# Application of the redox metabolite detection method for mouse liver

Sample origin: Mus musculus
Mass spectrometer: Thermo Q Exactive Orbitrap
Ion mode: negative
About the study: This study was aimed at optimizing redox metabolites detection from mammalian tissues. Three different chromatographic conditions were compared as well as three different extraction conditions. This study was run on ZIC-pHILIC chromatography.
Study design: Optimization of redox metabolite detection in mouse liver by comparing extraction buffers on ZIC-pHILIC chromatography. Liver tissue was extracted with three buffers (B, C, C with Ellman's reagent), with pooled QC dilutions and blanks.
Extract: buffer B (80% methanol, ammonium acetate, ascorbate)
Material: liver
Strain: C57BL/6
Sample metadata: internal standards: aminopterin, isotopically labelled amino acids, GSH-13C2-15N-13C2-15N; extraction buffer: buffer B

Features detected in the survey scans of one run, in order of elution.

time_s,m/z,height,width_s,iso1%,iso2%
336,145.087,2.0e4,12,-,-
336,170.080,2.0e4,9,-,-
336,212.075,2.0e4,12,-,-
336,94.977,1.8e4,6,-,-
338,276.932,4.2e4,18,-,-
338,280.903,2.5e4,41,-,-
338,123.020,2.4e4,20,-,-
338,177.041,2.2e4,12,-,-
338,194.906,2.1e4,12,-,-
338,126.905,1.9e4,8,-,-
338,341.196,1.8e4,5,-,-
338,283.057,1.8e4,12,-,-
339,394.966,5.5e4,3,23,-
339,203.020,3.3e4,15,-,-
339,211.134,2.1e4,23,-,-
339,192.103,2.0e4,8,-,-
339,126.020,2.0e4,8,-,-
339,180.034,1.9e4,6,-,-
339,103.004,1.8e4,21,-,-
341,116.035,5.4e4,24,-,-
341,223.134,3.0e4,8,-,-
341,156.942,2.6e4,8,-,-
341,225.150,2.5e4,5,-,-
342,213.143,2.7e4,124,-,-
342,846.593,2.4e4,12,-,-
342,141.056,2.2e4,35,-,-
342,280.207,1.8e4,17,-,-
344,217.083,9.5e4,20,-,-
344,203.542,9.3e4,20,-,-
344,142.998,5.1e4,12,-,-
344,154.015,2.7e4,66,-,-
344,125.061,2.6e4,17,-,-
344,199.134,2.6e4,112,-,-
344,277.217,2.0e4,6,-,-
344,293.143,1.9e4,5,-,-
344,251.096,1.8e4,6,-,-
345,408.091,7.5e4,18,-,-
345,139.999,5.8e4,20,-,-
345,220.936,4.8e4,30,-,-
345,150.017,3.9e4,17,-,-
345,119.035,3.4e4,18,-,-
345,180.989,2.8e4,60,-,-
345,260.041,2.5e4,11,-,-
345,435.012,1.9e4,21,-,-
345,113.097,1.9e4,17,-,-
345,159.103,1.9e4,17,-,-
345,227.129,1.9e4,18,-,-
345,295.207,1.8e4,3,-,-
347,187.042,6.4e4,6,-,-
347,205.065,3.5e4,26,-,-
347,153.092,2.7e4,32,-,-
347,187.061,2.5e4,20,-,-
347,137.987,2.0e4,21,-,-
347,125.900,1.9e4,8,-,-
348,394.966,1.2e5,5,-,-
348,232.925,6.9e4,4,-,-
348,144.976,3.2e4,35,-,-
348,123.009,2.9e4,62,-,-
348,155.010,2.3e4,15,-,-
348,133.014,2.0e4,11,-,-
348,223.077,1.8e4,5,-,-
350,99.009,6.0e4,6,-,-
350,156.943,4.0e4,11,-,-
350,424.579,2.8e4,7,-,-
350,205.010,2.2e4,15,-,-
350,165.997,1.8e4,6,-,-
351,329.048,6.9e4,21,-,-
351,142.999,6.6e4,9,-,-
351,395.020,4.8e4,19,-,-
351,94.030,2.2e4,12,-,-
351,183.139,2.0e4,11,-,-
351,213.113,1.8e4,8,-,-
353,204.087,5.8e4,41,-,-
353,147.066,2.9e4,21,-,-
353,112.999,2.3e4,9,-,-
353,192.103,2.1e4,13,-,-
354,351.056,3.1e4,22,-,-
354,410.994,2.4e4,20,-,-
354,217.119,2.4e4,7,-,-
354,160.950,2.2e4,20,-,-
354,250.057,2.1e4,4,-,-
354,492.171,1.8e4,6,-,-
356,139.051,3.2e4,21,-,-
356,283.069,1.9e4,6,-,-
357,305.030,3.5e4,17,-,-
357,268.070,2.8e4,18,-,-
357,125.900,2.8e4,11,-,-
357,345.022,2.3e4,15,-,-
357,86.025,2.1e4,24,-,-
357,348.089,2.0e4,12,-,-
357,109.030,1.9e4,7,-,-
359,270.081,1.0e5,18,11,-
359,142.999,9.8e4,10,-,-
359,229.083,4.0e4,12,-,-
359,156.030,2.7e4,21,-,-
359,495.119,2.0e4,19,-,-
360,178.041,3.7e4,22,-,-
360,406.135,3.7e4,12,-,-
360,207.051,3.6e4,13,-,-
360,424.579,1.9e4,3,-,-
362,257.982,3.1e4,3,-,-
362,166.023,3.0e4,29,-,-
362,236.979,2.7e4,9,-,-
362,162.093,2.2e4,15,-,-
362,306.985,2.2e4,3,-,-
362,818.560,2.0e4,7,-,-
362,145.087,1.9e4,13,-,-
363,173.540,3.1e4,13,-,-
363,93.019,3.0e4,9,-,-
363,187.061,2.0e4,13,-,-
363,262.029,1.8e4,18,-,-
365,226.997,4.7e4,29,-,-
365,240.047,2.8e4,11,-,-
365,233.191,2.5e4,12,-,-
365,201.077,2.1e4,6,-,-
365,267.144,1.8e4,4,-,-
366,116.935,3.0e4,45,-,-
366,306.058,2.6e4,6,-,-
366,180.034,2.5e4,30,-,-
366,113.097,2.4e4,9,-,-
366,292.192,2.2e4,4,-,-
366,211.134,2.1e4,24,-,-
366,159.103,1.9e4,19,-,-
368,140.035,2.5e4,68,-,-
368,257.981,2.5e4,6,-,-
368,130.051,2.0e4,27,-,-
368,234.150,1.8e4,9,-,-
369,154.058,9.5e4,18,-,-
369,99.009,8.3e4,13,-,-
369,152.035,3.4e4,50,-,-
369,190.036,3.0e4,36,-,-
369,209.055,3.0e4,20,-,-
369,114.020,2.3e4,23,-,-
369,236.174,2.1e4,5,-,-
369,309.009,2.0e4,18,-,-
371,225.065,5.7e4,17,-,-
371,187.033,5.3e4,9,-,-
371,298.047,3.3e4,9,-,-
371,144.030,3.2e4,19,-,-
371,199.098,3.2e4,182,-,-
371,142.051,2.5e4,59,-,-
371,128.007,2.2e4,15,-,-
371,251.165,2.0e4,7,-,-
371,149.061,1.8e4,15,-,-
371,268.236,1.8e4,13,-,-
372,379.052,1.2e5,17,-,-
372,394.966,1.1e5,4,-,-
372,83.014,6.1e4,33,-,-
372,143.035,4.8e4,39,-,-
372,195.051,3.4e4,47,-,-
372,163.908,3.2e4,44,-,-
372,133.014,3.1e4,30,-,-
372,126.020,2.8e4,33,-,-
372,165.997,2.4e4,33,-,-
372,265.057,2.3e4,19,-,-
374,375.057,6.6e4,12,-,-
374,141.019,4.7e4,26,-,-
374,180.976,4.6e4,24,-,-
374,220.147,4.3e4,6,-,-
374,112.988,4.2e4,32,-,-
374,272.002,3.7e4,11,-,-
374,262.979,3.0e4,14,-,-
374,250.020,3.0e4,10,-,-
374,130.999,2.9e4,18,-,-
374,277.145,2.9e4,9,-,-
374,271.007,2.4e4,8,-,-
374,74.025,2.1e4,7,-,-
374,137.987,2.0e4,10,-,-
374,133.066,1.9e4,42,-,-
374,112.999,1.8e4,12,-,-
374,277.217,1.8e4,6,-,-
375,145.014,6.4e4,62,-,-
375,157.014,4.5e4,20,-,-
375,361.042,4.0e4,16,-,-
375,397.039,4.0e4,14,-,-
375,253.047,2.7e4,12,-,-
375,125.900,2.4e4,12,-,-
375,139.999,1.9e4,18,-,-
375,223.077,1.8e4,14,-,-
377,187.016,6.3e4,12,-,-
377,93.019,3.1e4,15,-,-
377,173.057,2.9e4,20,-,-
377,149.010,2.7e4,39,-,-
377,137.905,2.3e4,26,-,-
377,105.056,2.3e4,17,-,-
377,141.056,2.1e4,14,-,-
377,170.082,2.0e4,44,-,-
377,123.020,1.9e4,32,-,-
378,96.977,1.1e5,18,-,-
378,116.929,2.9e4,17,-,-
378,126.987,2.8e4,14,-,-
378,202.109,2.3e4,39,-,-
378,211.134,2.2e4,12,-,-
378,380.056,1.8e4,14,-,-
380,119.035,4.1e4,26,-,-
380,130.051,2.9e4,21,-,-
380,80.012,2.1e4,20,-,-
380,465.305,1.8e4,5,-,-
381,252.073,1.8e4,6,-,-
381,288.992,3.8e4,12,-,-
